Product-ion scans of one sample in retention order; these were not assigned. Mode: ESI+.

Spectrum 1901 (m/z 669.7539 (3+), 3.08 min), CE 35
(173.4609; 95)
(177.1111; 93)
(199.1245; 94)
(201.1377; 42)
(202.9352; 46)
(221.1369; 100)
(239.4537; 44)
(243.1506; 64)
(282.9402; 53)
(437.2153; 53)
(567.8675; 55)
(609.9050; 65)
(1028.1417; 65)
(1116.3832; 64)
(1916.7598; 80)

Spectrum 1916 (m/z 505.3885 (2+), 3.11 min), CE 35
(101.8498; 9)
(102.0093; 10)
(102.2049; 9)
(106.2305; 7)
(109.0907; 8)
(116.6734; 11)
(125.7811; 10)
(132.5401; 11)
(133.0853; 100)
(140.6685; 11)
(147.2248; 12)
(147.3327; 15)
(147.3515; 20)
(147.3615; 25)
(147.3709; 14)
(147.3801; 17)
(173.4637; 29)
(177.1115; 45)
(199.1247; 19)
(221.1371; 26)
(239.2034; 16)
(242.9938; 15)
(246.2855; 15)
(340.9934; 13)
(362.2209; 54)
(362.7245; 15)
(365.9469; 16)
(367.2340; 15)
(367.9541; 18)
(517.2128; 15)
(547.3345; 18)
(763.4276; 19)

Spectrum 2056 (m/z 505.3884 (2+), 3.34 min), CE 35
(104.6017; 9)
(105.7140; 9)
(107.4081; 7)
(107.5523; 6)
(115.1315; 9)
(115.2226; 10)
(115.3606; 9)
(124.0801; 11)
(125.5082; 10)
(128.8999; 8)
(129.8061; 10)
(131.0695; 12)
(133.0853; 100)
(136.4824; 10)
(144.7314; 10)
(152.3318; 11)
(155.0981; 13)
(157.1973; 10)
(171.6999; 12)
(173.4604; 85)
(177.1114; 56)
(199.1247; 20)
(200.2636; 14)
(221.1371; 19)
(236.2168; 11)
(256.5732; 11)
(320.7009; 12)
(332.7350; 13)
(362.2215; 39)
(362.7237; 17)
(488.7207; 13)
(547.3298; 22)
(749.6076; 14)
(858.7106; 16)
(901.3348; 14)
(918.2032; 14)

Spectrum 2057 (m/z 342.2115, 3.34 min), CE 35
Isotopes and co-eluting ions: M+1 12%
(64.9940; 45)
(68.0340; 41)
(87.0436; 77)
(103.0386; 100)
(144.9069; 50)
(145.8791; 47)
(167.9297; 48)
(190.2389; 52)
(205.9636; 47)
(255.1258; 51)
(299.7094; 53)
(342.2073; 76)

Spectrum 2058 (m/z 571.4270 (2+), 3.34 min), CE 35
(111.4254; 9)
(115.2555; 9)
(125.1916; 10)
(133.0852; 100)
(134.0885; 13)
(143.8978; 13)
(147.3336; 11)
(147.3426; 17)
(147.3512; 21)
(147.3610; 20)
(147.3715; 21)
(159.0202; 12)
(169.4174; 12)
(170.8406; 12)
(173.4619; 38)
(177.1112; 69)
(199.1249; 17)
(204.3100; 18)
(221.1375; 35)
(252.9026; 14)
(299.8014; 15)
(357.3336; 14)
(379.1856; 16)
(549.4481; 16)
(563.4112; 17)
(569.7112; 18)
(905.6923; 23)

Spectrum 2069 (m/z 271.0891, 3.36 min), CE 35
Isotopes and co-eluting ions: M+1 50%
(59.0603; 6)
(70.0648; 10)
(86.0962; 6)
(209.7637; 6)
(213.0476; 11)
(214.0556; 6)
(253.0782; 17)
(271.0892; 100)

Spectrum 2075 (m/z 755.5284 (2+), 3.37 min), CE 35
(130.1636; 26)
(133.0854; 100)
(141.6273; 30)
(147.3470; 49)
(147.3557; 77)
(147.3658; 57)
(147.3739; 60)
(147.3828; 29)
(147.3911; 32)
(173.4613; 98)
(177.1115; 70)
(182.1877; 37)
(187.7933; 37)
(203.3725; 44)
(284.3554; 34)
(390.3125; 39)
(400.1041; 41)
(515.3740; 41)
(645.3972; 46)
(667.1816; 41)
(708.8563; 43)
(809.2089; 43)
(1468.7787; 54)

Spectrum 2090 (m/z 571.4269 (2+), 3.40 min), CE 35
(107.0838; 6)
(121.0323; 8)
(133.0853; 81)
(142.5073; 8)
(144.6596; 9)
(150.8771; 9)
(169.2846; 9)
(173.4624; 100)
(175.0957; 14)
(177.1114; 40)
(213.6079; 10)
(221.1374; 20)
(221.6394; 14)
(243.1504; 12)
(259.1455; 10)
(275.5753; 9)
(278.8425; 9)
(283.1752; 12)
(317.1021; 9)
(322.3726; 10)
(563.4136; 16)
(783.2562; 11)
(785.4867; 13)

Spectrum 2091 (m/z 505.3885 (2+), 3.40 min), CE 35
(99.7287; 7)
(108.1874; 8)
(109.8334; 10)
(115.5167; 9)
(117.0907; 10)
(131.9191; 11)
(133.0853; 100)
(135.8936; 10)
(160.2206; 11)
(169.4427; 14)
(170.7784; 11)
(173.4526; 12)
(173.4606; 54)
(177.1114; 45)
(182.2590; 11)
(196.0538; 12)
(197.3564; 12)
(199.1248; 15)
(204.5715; 11)
(218.9105; 14)
(221.1378; 27)
(269.3769; 14)
(296.3367; 15)
(314.8858; 13)
(355.5669; 13)
(362.2226; 41)
(386.3624; 16)
(455.4020; 14)
(481.5596; 14)
(503.3042; 15)
(591.3589; 29)
(807.3591; 14)

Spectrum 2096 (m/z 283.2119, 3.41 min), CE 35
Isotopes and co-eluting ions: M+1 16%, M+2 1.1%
(70.0647; 100)
(112.0863; 32)
(283.2119; 8)

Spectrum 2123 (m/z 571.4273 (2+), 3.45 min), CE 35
(113.7750; 10)
(122.3229; 10)
(126.4037; 9)
(133.0851; 100)
(141.0404; 12)
(146.0923; 13)
(147.3382; 22)
(147.3482; 16)
(147.3580; 26)
(147.3678; 21)
(147.3785; 10)
(166.8011; 11)
(173.4590; 23)
(177.1113; 49)
(197.4839; 13)
(219.6144; 15)
(221.1376; 26)
(227.4748; 15)
(240.7926; 14)
(243.6511; 15)
(272.4341; 12)
(273.5127; 15)
(283.1743; 13)
(287.1553; 13)
(371.6377; 16)
(627.0942; 15)
(696.6929; 17)
(781.4442; 19)
(784.4839; 16)
(899.6057; 17)
(967.0182; 16)

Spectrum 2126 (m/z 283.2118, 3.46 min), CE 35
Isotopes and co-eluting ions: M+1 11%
(70.0647; 100)
(112.0863; 33)
(283.2117; 6)

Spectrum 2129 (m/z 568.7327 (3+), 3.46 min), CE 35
(147.3397; 37)
(147.3503; 38)
(147.3582; 91)
(147.3675; 47)
(147.3769; 36)
(147.3852; 34)
(151.1276; 36)
(161.5034; 28)
(167.0232; 29)
(167.5994; 29)
(173.0824; 30)
(173.4638; 51)
(177.1114; 86)
(180.7456; 28)
(199.3428; 31)
(221.1386; 36)
(265.4026; 40)
(400.0918; 35)
(429.7440; 34)
(453.3412; 42)
(551.4492; 100)
(572.9999; 37)
(601.4532; 41)
(673.3483; 39)
(845.2917; 37)
(896.3047; 41)
(1274.8036; 49)

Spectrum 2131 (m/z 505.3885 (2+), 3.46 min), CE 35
(99.0717; 8)
(99.0944; 8)
(110.6790; 10)
(117.8170; 10)
(133.0852; 100)
(133.4724; 12)
(137.1966; 12)
(152.3605; 12)
(173.4612; 42)
(175.9318; 14)
(177.1114; 41)
(199.1244; 29)
(221.1375; 27)
(222.9909; 15)
(244.2261; 15)
(257.1988; 15)
(279.1553; 14)
(283.9348; 15)
(297.4201; 15)
(333.6435; 14)
(362.2216; 26)
(389.8568; 14)
(392.0535; 15)
(420.0864; 16)
(645.3184; 15)

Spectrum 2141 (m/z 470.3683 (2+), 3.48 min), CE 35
(209.1638; 7)
(210.1478; 7)
(435.3315; 18)
(453.3422; 100)

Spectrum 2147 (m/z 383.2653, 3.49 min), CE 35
(86.0696; 9)
(97.0390; 14)
(100.9676; 10)
(143.0107; 10)
(151.1055; 11)
(167.1171; 22)
(177.1236; 9)
(181.1326; 13)
(323.2307; 12)
(383.2652; 100)

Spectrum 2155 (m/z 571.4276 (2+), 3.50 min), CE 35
(107.0575; 10)
(108.1319; 7)
(108.5332; 7)
(114.3743; 8)
(117.0904; 11)
(133.0852; 94)
(134.0888; 10)
(150.4019; 9)
(167.7572; 10)
(173.4600; 100)
(173.4689; 18)
(176.2276; 10)
(177.1113; 35)
(199.1248; 14)
(221.1375; 28)
(227.8142; 10)
(236.6698; 11)
(358.4495; 12)
(400.0347; 16)
(460.9402; 11)
(486.2932; 16)
(486.5493; 15)
(563.4164; 17)
(576.6433; 12)
(697.1975; 13)
(698.2889; 13)

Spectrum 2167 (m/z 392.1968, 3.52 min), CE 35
(74.0576; 5)
(87.8853; 6)
(124.0107; 6)
(149.0231; 5)
(155.0818; 5)
(162.0543; 39)
(204.1012; 20)
(233.9879; 6)
(336.9587; 6)
(392.1966; 100)

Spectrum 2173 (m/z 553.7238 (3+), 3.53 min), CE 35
(157.6576; 10)
(159.9596; 11)
(163.2527; 11)
(173.4579; 100)
(173.4671; 25)
(177.1115; 27)
(206.7770; 11)
(221.1374; 16)
(222.6820; 13)
(246.7725; 12)
(285.0090; 18)
(299.0605; 17)
(322.5800; 14)
(355.0695; 19)
(371.1003; 27)
(376.0854; 14)
(423.3234; 12)
(536.4581; 17)
(579.2509; 13)
(582.5372; 14)
(719.5627; 13)

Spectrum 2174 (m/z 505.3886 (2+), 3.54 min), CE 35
(99.2094; 6)
(102.1903; 10)
(104.5671; 8)
(110.7981; 8)
(111.1165; 11)
(114.5725; 8)
(120.6588; 10)
(127.8886; 11)
(130.9820; 9)
(131.1549; 12)
(133.0856; 100)
(134.0889; 11)
(150.9406; 12)
(173.4589; 49)
(173.5652; 11)
(177.1120; 22)
(180.7927; 12)
(199.1250; 18)
(221.1384; 36)
(251.8497; 12)
(254.3065; 13)
(300.5221; 13)
(362.2213; 37)
(362.7227; 17)
(496.8748; 15)
(730.2704; 13)
(895.7338; 15)
(928.5781; 15)

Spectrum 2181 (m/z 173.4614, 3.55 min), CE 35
(51.2544; 38)
(55.5165; 37)
(56.8547; 31)
(59.1385; 32)
(64.1730; 35)
(67.6621; 35)
(73.8005; 44)
(77.7012; 33)
(86.4690; 36)
(116.4116; 32)
(129.3426; 37)
(129.9086; 37)
(173.4587; 100)

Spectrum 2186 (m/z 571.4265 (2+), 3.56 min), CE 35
(108.9282; 15)
(108.9338; 16)
(127.6351; 21)
(133.0853; 100)
(168.8169; 25)
(173.4638; 88)
(177.1117; 54)
(194.6558; 25)
(213.1125; 22)
(219.7771; 25)
(272.7653; 26)
(322.1790; 29)
(349.8752; 31)
(352.4675; 27)
(420.2168; 26)

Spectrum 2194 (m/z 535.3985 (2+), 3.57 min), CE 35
(106.4803; 14)
(120.1795; 18)
(126.7873; 18)
(133.0852; 100)
(147.3407; 22)
(147.3505; 26)
(147.3595; 36)
(147.3698; 28)
(147.3797; 18)
(155.1880; 22)
(173.4619; 56)
(185.9437; 18)
(187.1967; 19)
(221.1384; 33)
(224.0389; 22)
(237.9436; 21)
(238.5159; 24)
(239.9932; 21)
(311.7333; 24)
(323.6808; 22)
(423.9686; 23)
(471.7944; 25)
(482.6696; 24)
(491.4322; 22)
(492.8341; 21)
(569.8036; 23)
(940.0753; 28)
(1063.8248; 24)

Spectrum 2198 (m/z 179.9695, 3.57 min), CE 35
(67.9265; 77)
(123.8551; 75)
(142.0606; 100)

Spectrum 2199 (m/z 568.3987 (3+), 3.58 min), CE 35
(140.1176; 21)
(142.7457; 23)
(158.0749; 26)
(164.2163; 26)
(173.4571; 54)
(173.4657; 56)
(175.3434; 29)
(221.1367; 23)
(222.2811; 28)
(235.4841; 27)
(257.9341; 29)
(350.3424; 27)
(475.3405; 28)
(551.4496; 100)
(610.5195; 31)
(956.0660; 27)
(964.2020; 29)
(981.9730; 31)
(1040.7168; 29)
(1067.5054; 30)

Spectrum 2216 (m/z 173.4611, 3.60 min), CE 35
(57.8194; 23)
(67.4673; 23)
(68.0491; 31)
(76.8065; 32)
(85.8382; 25)
(96.3104; 25)
(100.7349; 24)
(114.0545; 40)
(119.9040; 25)
(130.3576; 26)
(173.4609; 100)

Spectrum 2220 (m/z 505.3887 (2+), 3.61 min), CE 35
(99.5232; 6)
(99.6524; 7)
(100.5303; 7)
(105.8232; 7)
(110.8200; 8)
(114.4811; 7)
(120.6658; 8)
(122.4633; 7)
(133.0853; 96)
(133.8050; 9)
(136.8726; 8)
(155.8239; 9)
(173.4627; 100)
(176.7593; 12)
(177.1118; 33)
(215.1784; 10)
(221.1378; 35)
(252.8615; 10)
(362.2214; 28)
(362.7234; 19)
(381.2673; 12)
(461.6539; 12)
(635.3848; 17)
(652.4105; 17)
(715.1373; 14)
(755.5933; 16)

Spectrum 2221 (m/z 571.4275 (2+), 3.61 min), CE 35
(117.0902; 15)
(118.0944; 11)
(118.2025; 9)
(121.2285; 9)
(123.9310; 10)
(124.3916; 10)
(125.6072; 8)
(133.0853; 100)
(134.0886; 11)
(143.1781; 10)
(173.4644; 29)
(177.1116; 41)
(188.4088; 12)
(199.1245; 16)
(202.4120; 12)
(221.1369; 18)
(221.3306; 14)
(224.1627; 18)
(224.7656; 14)
(316.9269; 14)
(341.3397; 18)
(385.3689; 17)
(557.8591; 18)
(563.4164; 17)
(693.3909; 15)
(697.4434; 18)
(861.6654; 21)
(949.7212; 23)

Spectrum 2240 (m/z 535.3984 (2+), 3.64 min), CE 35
(102.4827; 21)
(105.4405; 25)
(110.4657; 25)
(119.8256; 26)
(121.2414; 25)
(133.0851; 100)
(141.2926; 36)
(147.3372; 37)
(147.3464; 58)
(147.3553; 75)
(147.3649; 66)
(147.3746; 56)
(147.3840; 40)
(147.3927; 34)
(153.3841; 28)
(160.1904; 31)
(173.4569; 78)
(173.4646; 59)
(177.1113; 50)
(183.1964; 33)
(240.7010; 41)
(242.7724; 43)
(269.0190; 35)
(462.9800; 40)
(471.7930; 49)
(559.0468; 52)
(689.4688; 51)

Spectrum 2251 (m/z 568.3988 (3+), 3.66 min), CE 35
(144.2028; 38)
(147.3424; 53)
(147.3512; 75)
(147.3600; 100)
(147.3696; 70)
(147.3783; 41)
(147.3872; 49)
(158.7965; 41)
(173.4548; 41)
(173.4624; 91)
(177.1111; 77)
(199.1241; 41)
(207.6759; 44)
(210.0973; 48)
(227.0151; 55)
(253.3906; 47)
(265.7705; 48)
(400.8661; 48)
(404.0817; 48)
(551.4479; 92)
(785.3268; 63)
(1315.8059; 64)

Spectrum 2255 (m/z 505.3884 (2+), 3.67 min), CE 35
(103.4626; 6)
(106.5392; 7)
(107.4173; 7)
(118.3250; 9)
(133.0853; 76)
(134.0893; 9)
(134.1045; 7)
(172.5709; 10)
(173.4594; 100)
(177.1115; 39)
(196.1048; 10)
(199.1245; 20)
(221.1376; 18)
(258.0736; 10)
(264.3582; 10)
(298.3002; 11)
(362.2214; 29)
(362.7233; 17)
(423.9272; 10)
(465.2188; 11)
(509.1338; 12)
(591.3573; 13)
(635.3807; 13)
(759.6118; 10)

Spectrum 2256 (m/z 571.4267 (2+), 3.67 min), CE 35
(114.4594; 9)
(117.0905; 17)
(118.5938; 10)
(132.8328; 11)
(133.0853; 100)
(134.0886; 15)
(136.0341; 12)
(139.1664; 10)
(148.4601; 11)
(152.6394; 11)
(154.4875; 10)
(159.9885; 13)
(162.9576; 10)
(173.4577; 31)
(173.4653; 22)
(177.1114; 53)
(178.1152; 14)
(207.4069; 16)
(207.8285; 12)
(221.1385; 15)
(265.1642; 20)
(342.3449; 18)
(353.2169; 17)
(355.4146; 15)
(394.9561; 12)
(462.3196; 14)
(483.8268; 27)
(563.4146; 25)
(574.6683; 15)
(949.7275; 19)
(988.7606; 17)
(1111.1078; 16)

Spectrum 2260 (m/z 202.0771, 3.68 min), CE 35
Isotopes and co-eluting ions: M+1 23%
(78.0042; 3)
(78.9480; 3)
(107.9713; 3)
(114.9556; 7)
(178.9593; 4)
(202.0769; 100)

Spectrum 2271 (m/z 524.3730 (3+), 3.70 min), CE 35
(133.0852; 36)
(133.1878; 13)
(149.9748; 15)
(152.9480; 17)
(173.4563; 87)
(173.4669; 65)
(173.4750; 18)
(179.4957; 16)
(192.1181; 17)
(213.7974; 16)
(223.1466; 15)
(227.7845; 18)
(441.0982; 17)
(480.3246; 100)
(500.3654; 18)
(507.4230; 62)
(632.5311; 20)

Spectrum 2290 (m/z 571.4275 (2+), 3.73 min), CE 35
(115.5479; 7)
(120.5542; 8)
(123.8302; 10)
(133.0853; 100)
(133.3549; 9)
(134.0887; 14)
(140.2701; 10)
(145.3614; 9)
(173.4600; 29)
(173.6859; 11)
(177.1112; 36)
(184.7670; 12)
(192.7797; 13)
(194.6328; 12)
(195.8510; 11)
(228.9036; 11)
(244.2673; 12)
(251.6226; 13)
(283.1735; 14)
(289.5887; 13)
(324.0313; 14)
(325.3820; 13)
(462.8789; 13)
(552.0933; 14)
(786.3711; 15)
(857.2273; 14)
(868.0273; 15)
(957.5934; 13)

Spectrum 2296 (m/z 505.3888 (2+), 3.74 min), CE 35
(99.8828; 7)
(113.5154; 7)
(122.6119; 9)
(133.0852; 95)
(134.0888; 10)
(173.4595; 100)
(177.1111; 53)
(180.4238; 11)
(221.1377; 36)
(229.6223; 11)
(232.1990; 10)
(255.0485; 12)
(290.6730; 16)
(362.2214; 27)
(440.8056; 13)
(503.3079; 15)
(547.3325; 15)
(564.3587; 12)
(591.3593; 14)
(964.6761; 13)

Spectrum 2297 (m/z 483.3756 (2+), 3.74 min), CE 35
(104.7624; 13)
(110.6349; 15)
(116.6133; 15)
(118.6702; 15)
(118.9265; 16)
(133.0853; 100)
(147.3384; 19)
(147.3481; 18)
(147.3581; 37)
(147.3678; 26)
(147.3775; 30)
(158.4164; 22)
(163.8135; 24)
(173.4587; 44)
(177.1113; 35)
(184.4221; 25)
(251.9810; 20)
(284.1771; 29)
(370.2474; 26)
(486.7560; 29)
(505.6251; 26)
(547.3273; 41)
(556.7719; 24)
(598.6038; 27)
(801.6026; 27)
(807.7919; 25)

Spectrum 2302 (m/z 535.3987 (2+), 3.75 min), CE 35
(102.7720; 18)
(124.8787; 27)
(125.0009; 22)
(128.4677; 26)
(133.0851; 70)
(149.8862; 28)
(152.7231; 30)
(173.4590; 100)
(177.1115; 33)
(185.8320; 30)
(228.4024; 32)
(241.3696; 39)
(336.6237; 32)
(356.8341; 33)
(921.6825; 38)

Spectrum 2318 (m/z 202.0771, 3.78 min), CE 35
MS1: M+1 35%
(73.1052; 3)
(102.0109; 3)
(110.8993; 3)
(114.9561; 5)
(162.9486; 3)
(202.0770; 100)

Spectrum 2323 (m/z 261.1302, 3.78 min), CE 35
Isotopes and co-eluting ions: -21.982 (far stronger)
(130.0430; 75)
(175.0819; 81)
(233.1734; 74)
(261.1312; 100)

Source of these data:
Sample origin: Homo sapiens
Mass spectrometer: Obitrap ID-X Tribrid
Decomposition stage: Skeletonised
Method: HILIC, positive ESI, metabolomics
Clinical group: deceased body donor
Material: tibial bone
Time: 219 days post-mortem
Project: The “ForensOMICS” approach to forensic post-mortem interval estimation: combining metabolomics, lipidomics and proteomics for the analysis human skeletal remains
